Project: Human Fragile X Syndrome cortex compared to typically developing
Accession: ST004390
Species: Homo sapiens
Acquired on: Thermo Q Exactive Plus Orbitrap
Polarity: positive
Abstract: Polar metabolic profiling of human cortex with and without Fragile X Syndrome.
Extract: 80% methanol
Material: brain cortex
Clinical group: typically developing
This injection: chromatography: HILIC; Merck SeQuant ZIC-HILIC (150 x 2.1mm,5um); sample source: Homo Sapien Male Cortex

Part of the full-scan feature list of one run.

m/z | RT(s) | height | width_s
186.196 | 424 | 1.0e5 | 64
195.074 | 424 | 9.9e4 | 49
274.076 | 424 | 9.1e4 | 16
186.113 | 424 | 7.9e4 | 16
242.019 | 424 | 7.8e4 | 12
199.069 | 425 | 5.3e5 | 25
261.090 | 425 | 3.7e5 | 17
270.106 | 425 | 2.7e5 | 27
164.057 | 425 | 1.4e5 | 48
214.126 | 425 | 1.3e5 | 23
182.090 | 425 | 1.1e5 | 13
140.011 | 425 | 7.3e4 | 39
217.155 | 427 | 5.6e5 | 14
224.059 | 427 | 4.6e5 | 16
200.103 | 427 | 3.1e5 | 23
161.092 | 427 | 2.0e5 | 17
190.144 | 427 | 1.1e5 | 9
89.071 | 427 | 7.9e4 | 45
306.117 | 427 | 7.0e4 | 10
245.083 | 427 | 6.8e4 | 32
109.101 | 427 | 5.3e4 | 14
241.180 | 428 | 6.6e4 | 13
83.086 | 428 | 5.8e4 | 9
284.135 | 430 | 5.4e5 | 29
201.123 | 430 | 3.9e5 | 19
323.038 | 430 | 1.5e5 | 19
162.128 | 430 | 1.3e5 | 12
162.180 | 430 | 9.2e4 | 16
365.174 | 430 | 9.1e4 | 23
86.006 | 430 | 6.2e4 | 33
127.087 | 430 | 5.1e4 | 12
307.065 | 431 | 4.2e5 | 17
136.062 | 431 | 3.4e5 | 26
162.103 | 431 | 3.3e5 | 16
407.110 | 431 | 3.0e5 | 17
285.083 | 431 | 3.0e5 | 13
163.112 | 431 | 2.1e5 | 55
161.137 | 431 | 1.6e5 | 19
417.376 | 431 | 1.2e5 | 56
162.178 | 431 | 1.2e5 | 19
330.141 | 431 | 1.1e5 | 12
795.028 | 431 | 1.1e5 | 29
279.031 | 431 | 1.1e5 | 17
219.098 | 431 | 9.7e4 | 46
107.071 | 431 | 7.7e4 | 42
215.223 | 431 | 7.4e4 | 51
103.039 | 433 | 2.0e5 | 19
224.113 | 433 | 1.3e5 | 20
128.954 | 433 | 1.2e5 | 23
91.030 | 433 | 8.5e4 | 46
126.055 | 433 | 7.9e4 | 28
84.012 | 433 | 6.7e4 | 33
72.045 | 433 | 6.4e4 | 26
227.102 | 433 | 4.9e4 | 23
102.092 | 434 | 4.7e5 | 22
596.023 | 434 | 1.9e5 | 33
596.216 | 434 | 1.9e5 | 17
159.076 | 434 | 1.1e5 | 52
176.128 | 434 | 1.1e5 | 23
128.107 | 434 | 1.0e5 | 33
143.154 | 434 | 9.7e4 | 51
168.066 | 434 | 8.6e4 | 26
300.202 | 434 | 7.2e4 | 16
156.158 | 434 | 7.1e4 | 14
358.172 | 434 | 6.1e4 | 16
163.110 | 435 | 4.0e5 | 19
178.035 | 435 | 8.0e4 | 54
180.102 | 435 | 7.7e4 | 42
133.101 | 435 | 7.2e4 | 59
265.091 | 435 | 7.2e4 | 19
384.179 | 435 | 6.3e4 | 17
119.086 | 437 | 5.1e5 | 12
162.124 | 437 | 1.7e5 | 17
125.038 | 437 | 1.1e5 | 54
207.098 | 438 | 4.7e5 | 30
174.095 | 438 | 3.5e5 | 20
159.149 | 438 | 1.8e5 | 127
667.135 | 438 | 1.6e5 | 23
333.569 | 438 | 1.4e5 | 23
189.087 | 438 | 1.1e5 | 33
125.071 | 438 | 1.0e5 | 41
275.015 | 438 | 8.0e4 | 13
83.015 | 438 | 5.4e4 | 22
472.240 | 438 | 5.1e4 | 12
123.041 | 440 | 6.1e5 | 108
225.131 | 440 | 2.4e5 | 85
175.108 | 440 | 2.4e5 | 20
229.079 | 440 | 2.3e5 | 32
149.027 | 440 | 1.6e5 | 14
151.096 | 440 | 1.3e5 | 137
231.097 | 440 | 9.1e4 | 23
286.958 | 440 | 6.0e4 | 29
148.043 | 441 | 4.1e5 | 22
188.035 | 441 | 2.0e5 | 17
124.039 | 441 | 1.2e5 | 22
144.102 | 441 | 1.1e5 | 29
688.113 | 441 | 8.5e4 | 23
273.156 | 441 | 8.3e4 | 17
181.008 | 441 | 7.8e4 | 16
247.165 | 441 | 7.8e4 | 13
